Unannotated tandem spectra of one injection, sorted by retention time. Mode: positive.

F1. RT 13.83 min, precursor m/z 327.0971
major: 152.0629 228.8929 233.0388 253.9064 261.8904 281.9005
moderate: 133.9752 153.0710 168.0583 193.0406 233.9001 238.8759 278.8528 285.8514

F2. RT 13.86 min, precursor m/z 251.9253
major: 115.9634 148.9640
moderate: 118.9640 133.0971 133.9757 140.0685 163.1512 176.9586 193.1117 226.8949 227.9915 228.9958 233.1402 247.9682

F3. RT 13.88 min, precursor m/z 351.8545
major: 253.9035 286.8824 288.8758
moderate: 121.9749 132.9793 219.9074 220.8923 235.9017 246.8850 258.8842 286.9206 286.9323 329.9263 348.9055

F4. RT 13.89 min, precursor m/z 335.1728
major: 268.8731 270.9232 286.8839 288.8812 288.9164
moderate: 133.9745 189.0045 204.9428 218.8951 232.8691 236.8742 241.8854 268.9150 288.9553

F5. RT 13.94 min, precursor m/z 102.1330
major: 78.9309 93.9446 94.9429 97.8753 100.0224

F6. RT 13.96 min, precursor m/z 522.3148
major: 337.2744
moderate: 88.0393 263.2380 338.2771 350.2703 417.2429 504.2751
minor: 98.9850 106.0499 155.0095 173.0195 184.0742 260.0544

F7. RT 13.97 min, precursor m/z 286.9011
major: 230.8911 233.9021 238.8836 251.9093 253.9058 258.8856 261.8988 262.8934 284.3324 285.3339
moderate: 234.9012 239.8755 263.8848 280.9073

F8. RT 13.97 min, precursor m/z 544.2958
major: 176.9921 199.1316 207.9991 337.2788 338.2770 430.7421 439.2335 457.2326 458.2335
moderate: 109.1017 403.7559 435.7499 457.2637 526.2654

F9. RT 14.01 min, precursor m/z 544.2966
major: 207.9992 337.2751 457.2338
moderate: 95.0867 120.9658 195.0067 434.8317 439.2137 439.2278 440.2171 457.2665 458.2404 470.0736 474.4016

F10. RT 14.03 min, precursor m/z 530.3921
major: 250.1187
moderate: 121.0755 232.1100 251.1210
minor: 84.0468 187.0857 233.0946 250.1507 251.1380

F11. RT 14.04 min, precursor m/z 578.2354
major: 473.1622
moderate: 474.1648 475.1569 476.1612
minor: 118.0851 171.0314 197.0394 235.0988 264.9806 291.1650 471.1562 472.1585 473.2103 475.1373

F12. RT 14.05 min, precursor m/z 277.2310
major: 149.0247 171.0363 201.0466 219.0548
moderate: 76.9322 135.1162 137.9702 149.0150 176.9786 209.8761 219.0713 251.9204 252.9073 271.9149

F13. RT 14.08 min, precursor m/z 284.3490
major: 251.9112 256.8887 261.8925 279.9030
moderate: 117.9594 133.9772 148.9620 228.8929 233.8907 235.8962 240.8752 252.9148 258.8861 281.9025

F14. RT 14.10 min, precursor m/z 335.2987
major: 219.8785 286.8852 288.8816
moderate: 161.1240 167.8890 171.8762 202.8965 228.8732 230.8970 248.8838 274.1762 288.9025 290.8720 314.8674

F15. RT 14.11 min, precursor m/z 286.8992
major: 228.8953 230.8904 233.8994 235.8913 251.9106 253.9069 256.8853 261.8933 262.8943 284.3266
moderate: 92.9472 213.8886 238.8784 261.9040

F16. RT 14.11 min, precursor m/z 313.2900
major: 133.9781 190.0416 192.0962 195.1436 219.8765 230.8729 246.8618 251.9104 269.9191 271.2084 276.8689 276.9155 277.2096 290.8709

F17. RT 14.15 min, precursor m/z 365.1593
major: 108.1149 114.9643 116.9755 167.0695 187.1447 201.1568 221.8936 296.0766 299.9137 303.8261 322.8437 330.8300 336.9298 352.9167

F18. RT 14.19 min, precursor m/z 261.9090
major: 148.9631 228.8916 233.8989 236.8918 237.8958 238.8817 251.9081 253.9129 254.9077 255.9019 256.8885 260.2358
moderate: 211.8920 232.9086

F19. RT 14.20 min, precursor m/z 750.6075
major: 140.0703 147.1045 156.0447 184.0714 187.0705 237.0859 264.1183 384.9232 467.3692 490.9683 491.3144 505.6656 505.8670 621.1874

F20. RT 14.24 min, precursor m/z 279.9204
major: 149.0229 201.0462 219.0572
moderate: 113.0633 128.0621 149.0349 150.0287 167.0321 171.0410 183.0379 233.9028 235.9054 255.9029 278.1352

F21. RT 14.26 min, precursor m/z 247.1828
major: 219.1765 231.9076 240.8738
moderate: 135.9662 144.9642 153.9842 173.1086 173.1288 176.0171 204.0740 219.9959 222.9370 230.8822 240.8696

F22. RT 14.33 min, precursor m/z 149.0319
major: 121.0282 121.0400
moderate: 93.0330 122.0321
minor: 111.0441

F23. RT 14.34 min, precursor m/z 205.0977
major: 149.0215
moderate: 121.0300 133.9749 135.9753 150.0274 153.9766
minor: 114.9553 116.9854 148.9615 150.9824 151.0275 151.9827 167.0300 174.0101

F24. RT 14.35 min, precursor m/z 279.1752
major: 149.0238
moderate: 121.0284 150.0271
minor: 167.0340

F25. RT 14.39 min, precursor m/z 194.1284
major: 107.0486 135.0433
moderate: 90.0436 105.0662 105.0717 133.0655 135.0647 136.0469 165.0794
minor: 104.0738 105.0443 106.0745 106.0919 134.0684

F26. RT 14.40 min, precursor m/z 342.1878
major: 301.1391
moderate: 118.9649 170.0507 220.8710 233.8991 240.2265 263.8870 279.9040 297.8879 319.8854 333.9369 340.3257
minor: 95.0921 189.0679

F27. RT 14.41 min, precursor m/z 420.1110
major: 235.9764 310.0475 310.0953
moderate: 203.8895 253.9868 254.9873 281.9878 282.9893 292.0391 322.8064 325.8156 339.8063 339.8192 355.8335

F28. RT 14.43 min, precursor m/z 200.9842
major: 132.9770 133.9767 155.9716 161.9654
moderate: 101.0369 103.9458 105.9768 114.9537 116.9698 117.9521 128.1599 130.9442 167.9770 187.0190

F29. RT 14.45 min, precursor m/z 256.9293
major: 233.9024 251.9109
moderate: 115.9694 116.9696 133.9728 210.8842 228.8937 234.8992 234.9341 235.8954 246.9027 249.8568 252.9092 253.9078

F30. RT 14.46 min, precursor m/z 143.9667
major: 118.9667 121.9647 121.9788
moderate: 116.9730 117.9610 119.9546 119.9747 121.9952 127.0307 135.9753
minor: 93.9372 98.0011 103.9411 128.9913
